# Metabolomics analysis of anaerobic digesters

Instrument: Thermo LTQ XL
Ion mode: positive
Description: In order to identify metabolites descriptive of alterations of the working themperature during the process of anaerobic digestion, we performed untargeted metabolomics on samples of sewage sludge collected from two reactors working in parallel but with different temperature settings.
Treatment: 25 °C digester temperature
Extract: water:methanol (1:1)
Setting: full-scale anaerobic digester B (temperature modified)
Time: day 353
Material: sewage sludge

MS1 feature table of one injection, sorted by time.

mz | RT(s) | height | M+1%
89.059 | 82 | 2.1e4 | -
179.040 | 82 | 1.2e5 | -
283.035 | 82 | 8.9e3 | -
438.379 | 83 | 1.6e4 | -
122.096 | 83 | 1.1e4 | -
79.989 | 85 | 2.7e5 | -
295.226 | 85 | 8.9e3 | -
600.467 | 86 | 1.3e4 | -
212.149 | 87 | 9.0e4 | -
210.133 | 87 | 4.4e4 | -
230.046 | 87 | 1.4e4 | -
166.107 | 87 | 1.2e4 | -
60.044 | 88 | 2.7e5 | -
175.096 | 88 | 1.0e5 | -
133.085 | 88 | 1.9e4 | -
324.070 | 88 | 1.4e4 | -
644.494 | 88 | 8.6e3 | -
547.402 | 88 | 8.4e3 | -
177.043 | 89 | 1.0e5 | -
89.059 | 89 | 2.9e4 | -
733.996 | 89 | 8.6e3 | -
243.170 | 89 | 8.4e3 | -
79.989 | 90 | 2.5e5 | -
74.096 | 90 | 3.9e4 | -
213.152 | 91 | 1.1e4 | -
285.032 | 92 | 8.6e3 | -
59.060 | 92 | 3.9e5 | 1
64.015 | 93 | 1.8e5 | -
245.076 | 94 | 1.6e4 | -
60.044 | 96 | 3.0e5 | -
159.043 | 96 | 1.9e4 | -
59.060 | 97 | 3.7e5 | -
146.980 | 98 | 2.5e4 | -
134.081 | 99 | 8.7e3 | -
81.044 | 100 | 1.2e4 | -
266.124 | 101 | 3.2e4 | -
79.989 | 102 | 3.9e5 | -
81.987 | 102 | 1.5e4 | -
165.113 | 102 | 1.3e4 | -
89.059 | 102 | 8.7e3 | -
60.044 | 108 | 2.9e5 | -
239.149 | 109 | 2.6e5 | -
64.015 | 109 | 1.9e5 | -
79.989 | 110 | 3.9e5 | -
60.063 | 110 | 8.7e3 | -
256.175 | 113 | 1.4e5 | 10
243.287 | 113 | 1.3e4 | -
287.116 | 113 | 1.8e4 | -
81.988 | 113 | 1.5e4 | -
164.110 | 115 | 2.4e5 | -
270.315 | 115 | 1.4e4 | -
88.063 | 115 | 1.3e4 | -
234.041 | 115 | 9.0e3 | -
79.989 | 116 | 3.7e5 | 1
123.091 | 116 | 6.1e4 | -
242.284 | 117 | 8.1e4 | -
304.300 | 118 | 8.5e4 | -
165.109 | 119 | 9.6e3 | -
276.280 | 119 | 8.7e3 | -
179.040 | 120 | 1.2e5 | -
240.152 | 120 | 2.1e4 | -
168.068 | 120 | 8.7e3 | -
59.060 | 121 | 3.9e5 | -
64.015 | 121 | 2.0e5 | -
305.303 | 121 | 1.8e4 | -
114.091 | 122 | 1.1e4 | -
254.160 | 123 | 5.4e4 | -
227.175 | 123 | 3.9e4 | -
136.061 | 123 | 7.3e4 | -
458.347 | 123 | 3.7e4 | -
83.060 | 123 | 3.5e4 | -
274.279 | 123 | 1.4e4 | -
712.066 | 123 | 1.4e4 | -
268.097 | 123 | 8.7e3 | -
354.285 | 124 | 9.0e3 | -
59.060 | 125 | 3.8e5 | -
177.043 | 125 | 1.4e5 | -
274.266 | 125 | 1.7e4 | -
284.178 | 125 | 1.0e4 | -
709.073 | 126 | 8.1e4 | -
74.096 | 126 | 3.6e4 | -
259.115 | 126 | 1.7e4 | -
274.267 | 126 | 1.6e4 | -
715.064 | 127 | 1.6e5 | 9
338.050 | 127 | 6.7e4 | -
219.122 | 127 | 3.4e4 | -
721.056 | 127 | 1.2e4 | -
59.060 | 128 | 3.8e5 | 2
261.130 | 128 | 2.7e4 | -
196.067 | 128 | 8.5e3 | -
275.277 | 129 | 2.5e5 | 5
136.061 | 129 | 1.2e5 | -
340.047 | 129 | 5.1e4 | -
88.063 | 129 | 1.6e4 | -
274.280 | 129 | 1.4e4 | -
289.040 | 129 | 1.2e4 | -
285.032 | 129 | 9.9e3 | -
319.303 | 129 | 9.4e3 | -
59.060 | 130 | 3.4e5 | 2
713.067 | 130 | 1.9e5 | -
244.263 | 130 | 1.3e4 | -
391.284 | 130 | 8.4e3 | -
283.175 | 132 | 4.4e4 | -
83.060 | 132 | 3.1e4 | -
327.201 | 132 | 9.2e3 | -
318.300 | 133 | 3.2e4 | -
503.376 | 133 | 1.7e4 | -
305.157 | 135 | 2.5e4 | -
452.394 | 135 | 1.0e4 | -
101.071 | 136 | 2.6e4 | -
408.369 | 136 | 8.4e3 | -
300.201 | 137 | 1.2e5 | -
79.989 | 139 | 2.5e5 | -
252.100 | 139 | 3.2e4 | -
214.016 | 139 | 8.8e3 | -
254.116 | 140 | 1.4e4 | -
272.170 | 140 | 1.0e4 | -
459.351 | 140 | 8.4e3 | -
244.191 | 141 | 2.0e4 | -
301.205 | 141 | 1.5e4 | -
145.097 | 142 | 7.5e4 | -
253.106 | 142 | 4.7e4 | -
252.095 | 142 | 1.0e4 | -
128.070 | 142 | 2.2e4 | -
537.215 | 142 | 1.1e4 | -
252.128 | 142 | 9.8e3 | -
251.993 | 142 | 8.4e3 | -
79.989 | 143 | 3.8e5 | -
137.043 | 143 | 2.5e4 | -
268.097 | 143 | 1.7e4 | -
96.922 | 143 | 1.2e4 | -
287.117 | 146 | 4.4e4 | -
111.066 | 146 | 1.8e4 | -
81.044 | 146 | 1.2e4 | -
270.108 | 149 | 1.1e4 | -
83.060 | 150 | 2.5e4 | -
252.103 | 151 | 5.3e4 | -
137.043 | 151 | 4.3e4 | -
252.114 | 151 | 4.2e4 | -
252.116 | 151 | 4.1e4 | -
268.096 | 151 | 2.3e4 | -
137.065 | 151 | 2.2e4 | -
81.988 | 151 | 2.1e4 | -
268.109 | 151 | 1.7e4 | -
388.147 | 151 | 1.7e4 | -
321.131 | 151 | 9.9e3 | -
233.149 | 151 | 8.4e3 | -
252.121 | 152 | 1.8e4 | -
252.097 | 152 | 1.6e4 | -
79.989 | 153 | 3.9e5 | -
404.142 | 153 | 1.1e4 | -
269.101 | 157 | 2.7e4 | -
96.922 | 157 | 1.2e4 | -
159.027 | 157 | 9.8e3 | -
148.096 | 158 | 1.1e5 | 8
130.086 | 158 | 1.3e4 | -
118.086 | 158 | 1.3e4 | -
252.122 | 158 | 9.8e3 | -
287.116 | 159 | 4.8e4 | -
137.039 | 159 | 1.3e4 | -
136.059 | 159 | 1.0e4 | -
137.043 | 160 | 3.1e4 | -
252.116 | 160 | 2.1e4 | -
268.111 | 160 | 1.5e4 | -
224.114 | 160 | 1.2e4 | -
137.058 | 160 | 1.1e4 | -
59.060 | 161 | 2.7e5 | -
137.022 | 161 | 1.1e4 | -
137.069 | 161 | 8.9e3 | -
105.042 | 161 | 8.5e3 | -
60.044 | 162 | 2.8e5 | -
273.084 | 162 | 2.8e4 | -
80.948 | 162 | 1.1e4 | -
64.015 | 163 | 2.8e5 | -
59.060 | 163 | 2.8e5 | -
137.050 | 163 | 1.9e4 | -
81.044 | 163 | 1.2e4 | -
112.895 | 164 | 1.1e4 | -
96.922 | 165 | 1.2e4 | -
291.272 | 165 | 8.9e3 | -
154.072 | 166 | 1.0e4 | -
164.110 | 167 | 1.5e5 | -
287.117 | 167 | 5.2e4 | -
268.111 | 167 | 1.7e4 | -
130.159 | 167 | 1.2e4 | -
274.281 | 167 | 8.8e3 | -
268.098 | 168 | 2.6e4 | -
195.099 | 168 | 1.4e4 | -
112.896 | 168 | 1.1e4 | -
553.209 | 168 | 1.1e4 | -
60.044 | 169 | 2.8e5 | 2
123.092 | 169 | 1.5e4 | -
252.104 | 169 | 1.3e4 | -
268.099 | 170 | 2.6e4 | -
272.100 | 171 | 4.3e4 | -
137.092 | 171 | 9.5e3 | -
139.050 | 172 | 1.7e4 | -
231.170 | 172 | 1.2e4 | -
118.086 | 173 | 1.5e4 | -
137.053 | 173 | 1.1e4 | -
